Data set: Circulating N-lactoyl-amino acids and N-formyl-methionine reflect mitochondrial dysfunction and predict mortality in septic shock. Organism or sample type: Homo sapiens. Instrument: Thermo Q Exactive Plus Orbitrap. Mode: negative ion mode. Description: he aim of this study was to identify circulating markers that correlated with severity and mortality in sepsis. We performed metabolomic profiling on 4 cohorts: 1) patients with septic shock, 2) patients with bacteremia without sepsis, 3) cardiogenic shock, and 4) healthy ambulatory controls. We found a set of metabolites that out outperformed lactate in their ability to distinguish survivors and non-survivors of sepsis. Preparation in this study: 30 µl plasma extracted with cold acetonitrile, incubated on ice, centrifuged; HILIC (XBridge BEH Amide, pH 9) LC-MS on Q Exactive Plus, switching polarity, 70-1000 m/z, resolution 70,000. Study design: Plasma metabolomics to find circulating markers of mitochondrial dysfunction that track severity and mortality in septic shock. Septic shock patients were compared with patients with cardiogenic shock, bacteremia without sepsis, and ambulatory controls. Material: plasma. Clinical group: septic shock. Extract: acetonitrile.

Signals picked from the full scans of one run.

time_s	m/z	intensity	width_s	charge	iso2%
264	188.056	4.3e4	7	-	-
264	146.983	4.1e4	12	-	-
264	174.037	3.6e4	11	-	-
264	200.104	3.1e4	5	-	-
266	91.029	4.2e5	6	-	-
266	257.819	9.8e4	5	-	-
266	250.076	8.0e4	7	-	-
266	241.217	3.1e4	31	-	-
267	267.124	6.2e5	10	1	-
267	833.806	3.4e5	12	1	36
267	146.082	2.7e5	4	-	-
267	262.076	8.7e4	4	-	-
267	869.781	8.5e4	12	-	-
267	871.779	6.3e4	11	-	-
267	227.202	6.2e4	44	-	-
267	240.975	5.6e4	7	-	-
267	156.067	4.7e4	19	-	-
267	155.108	4.6e4	6	-	-
267	212.090	4.5e4	6	-	-
267	131.084	3.2e4	6	-	-
268	128.072	7.0e5	8	1	-
268	135.895	2.3e5	16	-	-
268	693.186	2.0e5	5	-	-
268	172.062	1.9e5	5	-	-
268	444.107	1.4e5	6	-	-
268	409.085	1.4e5	5	-	-
268	122.025	1.2e5	10	-	-
268	132.900	1.1e5	13	-	-
268	446.015	1.1e5	5	-	-
268	277.083	1.1e5	10	-	-
268	118.918	1.0e5	13	-	-
268	194.906	7.9e4	11	-	-
268	382.066	7.3e4	5	-	-
268	430.072	3.9e4	5	-	-
268	219.078	3.8e4	6	-	-
268	430.051	3.8e4	5	-	-
268	86.524	3.1e4	5	-	-
268	859.830	3.0e4	8	-	-
269	368.071	7.9e4	6	-	-
269	567.179	7.5e4	6	-	-
269	132.020	4.7e4	37	-	-
269	428.092	4.6e4	7	-	-
269	229.048	4.0e4	6	-	-
269	99.028	3.1e4	16	-	-
270	83.025	9.1e5	13	-	-
270	404.048	2.8e5	8	1	35
270	152.996	2.8e5	5	-	-
270	161.065	2.1e5	5	-	-
270	506.143	1.6e5	5	-	-
270	891.764	5.5e4	8	-	-
270	197.067	4.4e4	5	-	-
270	505.147	4.2e4	5	-	-
270	117.929	4.0e4	8	-	-
272	211.082	4.2e5	7	-	-
272	248.082	3.5e5	7	-	-
272	197.808	3.4e5	5	-	-
272	195.811	2.7e5	5	-	-
272	230.078	2.5e5	101	1	-
272	173.012	1.9e5	6	-	-
272	252.089	1.7e5	7	-	-
272	293.105	1.3e5	5	-	-
272	84.951	1.3e5	8	-	-
272	194.067	1.1e5	7	-	-
272	255.035	1.0e5	8	-	-
272	222.135	9.9e4	13	-	-
272	283.078	9.5e4	7	-	-
272	138.033	7.8e4	7	-	-
272	219.039	6.5e4	5	-	-
272	250.986	6.5e4	5	-	-
272	227.067	6.0e4	5	-	-
272	106.041	5.9e4	39	-	-
272	251.093	5.7e4	5	-	-
272	309.100	5.3e4	8	-	-
272	241.093	5.1e4	8	-	-
272	134.897	5.1e4	12	-	-
272	220.083	4.8e4	8	-	-
272	257.140	4.7e4	7	-	-
272	467.156	4.2e4	15	-	-
272	295.807	3.0e4	16	-	-
273	74.025	5.5e5	7	-	-
273	92.928	5.0e5	11	-	-
273	82.954	4.2e5	8	-	-
273	116.929	3.8e5	10	-	-
273	94.925	3.5e5	11	-	-
273	260.023	3.1e5	10	-	-
273	310.119	2.8e5	6	-	-
273	126.031	2.7e5	34	-	-
273	176.056	2.4e5	6	-	-
273	94.049	2.2e5	6	-	-
273	165.077	1.5e5	6	-	-
273	362.084	1.4e5	11	-	-
273	201.054	1.2e5	5	-	-
273	206.002	8.2e4	6	-	-
273	126.056	6.0e4	10	-	-
273	96.922	5.8e4	12	-	-
273	175.009	5.5e4	5	-	-
273	140.046	5.0e4	39	-	-
273	300.112	4.7e4	7	-	-
273	288.120	4.4e4	6	-	-
273	119.025	4.1e4	39	-	-
273	108.902	3.5e4	6	-	-
273	76.959	3.2e4	17	-	-
274	235.063	3.5e5	5	-	-
274	159.011	2.7e5	5	-	-
274	142.051	2.7e5	9	-	-
274	132.030	2.1e5	9	-	-
274	162.023	1.4e5	8	-	-
274	285.094	1.2e5	5	-	-
274	278.070	1.0e5	8	-	-
274	230.047	9.3e4	8	-	-
274	172.030	9.2e4	6	-	-
274	282.005	7.8e4	8	-	-
274	614.107	5.1e4	5	-	-
274	188.036	4.9e4	7	-	-
274	119.947	3.7e4	8	-	-
275	279.089	1.0e6	6	1	-
275	77.021	6.9e5	7	-	-
275	222.098	4.7e5	7	-	-
275	271.155	4.1e5	6	-	-
275	173.026	3.4e5	7	-	-
275	278.093	2.7e5	6	-	-
275	556.148	2.1e5	14	1	-
275	203.037	2.0e5	6	-	-
275	304.085	1.9e5	5	-	-
275	100.041	1.1e5	9	-	-
275	119.039	7.1e4	5	-	-
275	119.031	7.0e4	7	-	-
275	536.171	6.5e4	6	-	-
275	175.039	5.3e4	5	-	-
275	492.162	3.7e4	19	-	-
275	218.067	3.5e4	6	-	-
276	339.110	9.2e5	5	1	-
276	306.088	8.9e5	5	-	-
276	217.052	3.0e5	7	-	-
276	338.114	2.4e5	5	-	-
276	247.063	1.4e5	6	-	-
276	216.056	8.6e4	7	-	-
276	191.108	6.2e4	9	-	-
276	118.005	3.1e4	18	-	-
278	113.024	7.1e5	9	-	-
278	102.020	3.9e5	9	-	-
278	275.058	3.3e5	5	-	-
278	82.030	3.2e5	11	-	-
278	327.093	3.0e5	12	-	-
278	892.926	2.7e5	7	1	-
278	157.025	2.4e5	6	-	-
278	245.048	2.4e5	5	-	-
278	251.004	1.9e5	5	-	-
278	211.001	1.7e5	5	-	-
278	303.053	1.5e5	4	-	-
278	255.088	1.2e5	5	-	-
278	295.067	1.2e5	5	-	-
278	305.069	1.1e5	4	-	-
278	100.986	7.0e4	13	-	-
278	263.058	6.6e4	11	-	-
278	625.154	6.0e4	9	-	-
278	250.007	5.6e4	12	-	-
278	199.059	4.2e4	12	-	-
278	150.049	3.9e4	14	-	-
278	123.056	3.8e4	33	-	-
278	234.976	3.2e4	30	-	-
278	112.004	3.1e4	21	-	-
279	72.993	6.2e5	8	-	-
279	152.048	5.6e5	7	-	-
279	151.007	5.2e5	8	1	-
279	328.107	3.2e5	7	1	-
279	178.072	3.1e5	6	-	-
279	159.077	2.8e5	7	-	-
279	163.061	2.5e5	7	-	-
279	113.036	1.6e5	17	-	-
279	162.077	1.5e5	6	-	-
279	651.245	1.3e5	7	1	-
279	197.056	1.3e5	9	-	-
279	326.125	1.1e5	7	-	-
279	197.082	7.7e4	6	-	-
279	148.040	7.4e4	22	-	-
279	466.149	6.8e4	9	-	-
279	293.051	6.4e4	5	-	-
279	215.104	5.9e4	11	-	-
279	483.151	4.9e4	8	-	-
279	320.092	4.8e4	8	-	-
279	206.103	4.1e4	5	-	-
279	147.020	4.0e4	14	-	-
279	144.975	3.0e4	5	-	-
280	102.056	9.4e5	7	1	-
280	244.585	4.4e5	11	2	-
280	202.109	3.8e5	7	-	-
280	116.072	3.6e5	7	-	-
280	154.045	2.1e5	7	-	-
280	299.098	1.4e5	7	-	-
280	325.119	1.2e5	5	-	-
280	94.981	1.2e5	39	-	-
280	84.009	1.0e5	7	-	-
280	173.057	9.8e4	12	-	-
280	130.974	9.7e4	8	-	-
280	246.125	8.6e4	12	-	-
280	320.131	6.3e4	13	-	-
280	88.988	5.6e4	21	-	-
280	369.049	5.2e4	8	-	-
280	141.067	4.1e4	6	-	-
